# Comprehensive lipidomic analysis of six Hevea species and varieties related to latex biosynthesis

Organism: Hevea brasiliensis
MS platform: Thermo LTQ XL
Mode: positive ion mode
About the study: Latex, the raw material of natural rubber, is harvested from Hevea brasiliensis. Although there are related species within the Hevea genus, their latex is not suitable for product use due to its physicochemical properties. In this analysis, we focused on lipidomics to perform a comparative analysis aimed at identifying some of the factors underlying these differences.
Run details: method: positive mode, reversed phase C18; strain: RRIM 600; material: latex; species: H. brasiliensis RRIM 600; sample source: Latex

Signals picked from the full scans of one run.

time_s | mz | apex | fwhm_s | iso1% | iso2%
986 | 815.5 | 3.5e3 | 12 | - | -
986 | 297.1 | 2.8e3 | 88 | - | -
990 | 401.1 | 3.2e3 | 16 | - | -
992 | 531.4 | 5.9e3 | 12 | - | -
995 | 963.6 | 5.5e3 | 13 | - | -
995 | 225.0 | 2.4e3 | 38 | - | -
995 | 203.1 | 2.1e3 | 15 | - | -
997 | 341.1 | 5.9e3 | 28 | - | -
997 | 687.2 | 2.8e3 | 16 | - | -
1001 | 516.4 | 5.1e3 | 14 | - | -
1001 | 737.2 | 3.2e3 | 71 | - | -
1010 | 1236.8 | 6.0e3 | 15 | 75 | -
1014 | 341.1 | 5.9e3 | 15 | - | -
1014 | 639.2 | 2.9e3 | 52 | - | -
1014 | 504.1 | 2.7e3 | 39 | - | -
1014 | 1031.5 | 2.2e3 | 44 | - | -
1017 | 662.5 | 6.6e3 | 19 | 54 | -
1017 | 714.5 | 4.9e3 | 15 | - | -
1017 | 311.3 | 2.9e3 | 28 | - | -
1021 | 519.2 | 3.7e3 | 64 | - | -
1025 | 569.3 | 5.6e3 | 32 | - | -
1025 | 686.5 | 3.5e3 | 32 | - | -
1029 | 719.5 | 4.3e3 | 16 | - | -
1029 | 532.4 | 2.9e3 | 72 | - | -
1033 | 817.5 | 4.7e3 | 19 | - | -
1037 | 341.1 | 6.0e3 | 35 | - | -
1037 | 259.2 | 2.6e3 | 16 | - | -
1041 | 812.6 | 3.7e3 | 19 | - | -
1041 | 221.1 | 2.9e3 | 24 | - | -
1041 | 596.2 | 2.4e3 | 68 | - | -
1045 | 758.6 | 6.0e3 | 12 | - | -
1045 | 939.6 | 3.1e3 | 15 | - | -
1045 | 767.3 | 3.1e3 | 87 | - | -
1045 | 1004.3 | 2.9e3 | 39 | - | -
1052 | 504.2 | 1.9e3 | 27 | - | -
1056 | 687.2 | 2.2e3 | 52 | - | -
1060 | 695.5 | 4.9e3 | 25 | - | -
1060 | 519.2 | 3.7e3 | 59 | - | -
1060 | 884.3 | 2.1e3 | 29 | - | -
1064 | 717.5 | 6.4e3 | 37 | - | -
1064 | 780.5 | 5.4e3 | 21 | - | -
1068 | 209.1 | 4.2e3 | 114 | - | -
1072 | 743.5 | 6.0e3 | 33 | - | -
1072 | 699.5 | 5.5e3 | 37 | - | -
1077 | 744.6 | 5.3e3 | 29 | - | -
1077 | 885.6 | 3.9e3 | 25 | - | -
1077 | 281.1 | 3.7e3 | 37 | - | -
1077 | 249.1 | 2.5e3 | 43 | - | -
1081 | 429.1 | 6.3e3 | 167 | - | -
1081 | 203.1 | 3.2e3 | 47 | - | -
1085 | 225.0 | 2.1e3 | 43 | - | -
1089 | 544.5 | 4.6e3 | 37 | - | -
1089 | 446.0 | 2.1e3 | 35 | - | -
1093 | 779.6 | 4.9e3 | 18 | - | -
1093 | 246.5 | 1.3e3 | 41 | - | -
1097 | 297.1 | 3.5e3 | 22 | - | -
1097 | 221.1 | 3.3e3 | 43 | - | -
1097 | 349.2 | 2.7e3 | 91 | - | -
1101 | 792.2 | 5.7e3 | 106 | - | -
1101 | 767.3 | 3.1e3 | 71 | - | -
1103 | 819.6 | 4.2e3 | 38 | - | -
1103 | 761.6 | 3.6e3 | 18 | - | -
1107 | 519.2 | 3.0e3 | 18 | - | -
1111 | 339.3 | 3.2e3 | 24 | - | -
1115 | 692.5 | 4.9e3 | 32 | - | -
1115 | 596.2 | 3.0e3 | 69 | - | -
1119 | 673.5 | 5.9e3 | 16 | - | -
1119 | 697.5 | 4.9e3 | 42 | - | -
1119 | 813.2 | 3.5e3 | 89 | - | -
1119 | 1146.6 | 2.7e3 | 75 | - | -
1123 | 1194.6 | 6.2e3 | 20 | - | -
1123 | 990.7 | 5.2e3 | 20 | - | -
1123 | 746.4 | 4.1e3 | 67 | - | -
1123 | 737.2 | 3.4e3 | 116 | - | -
1127 | 814.6 | 5.1e3 | 55 | - | -
1127 | 883.3 | 4.9e3 | 119 | - | -
1131 | 597.3 | 3.2e3 | 45 | - | -
1136 | 739.4 | 2.5e3 | 20 | - | -
1140 | 701.5 | 5.8e3 | 45 | - | -
1140 | 761.4 | 4.5e3 | 28 | - | -
1148 | 519.2 | 4.4e3 | 29 | - | -
1148 | 713.2 | 2.2e3 | 25 | - | -
1152 | 595.2 | 6.3e3 | 347 | - | -
1152 | 281.1 | 5.2e3 | 32 | - | -
1152 | 221.1 | 4.0e3 | 21 | - | -
1152 | 281.1 | 3.9e3 | 37 | - | -
1152 | 249.1 | 3.0e3 | 40 | - | -
1152 | 489.1 | 2.6e3 | 37 | - | -
1152 | 225.0 | 2.0e3 | 27 | - | -
1156 | 415.1 | 5.8e3 | 25 | - | -
1156 | 745.3 | 5.2e3 | 199 | - | -
1156 | 587.4 | 3.9e3 | 33 | - | -
1156 | 357.0 | 2.5e3 | 31 | - | -
1160 | 401.1 | 4.1e3 | 175 | - | -
1160 | 209.1 | 3.8e3 | 99 | - | -
1160 | 1038.6 | 1.9e3 | 20 | - | -
1162 | 1003.3 | 4.7e3 | 24 | 86 | -
1162 | 297.1 | 3.2e3 | 24 | - | -
1164 | 1011.5 | 6.4e3 | 49 | - | -
1164 | 223.1 | 4.8e3 | 69 | - | -
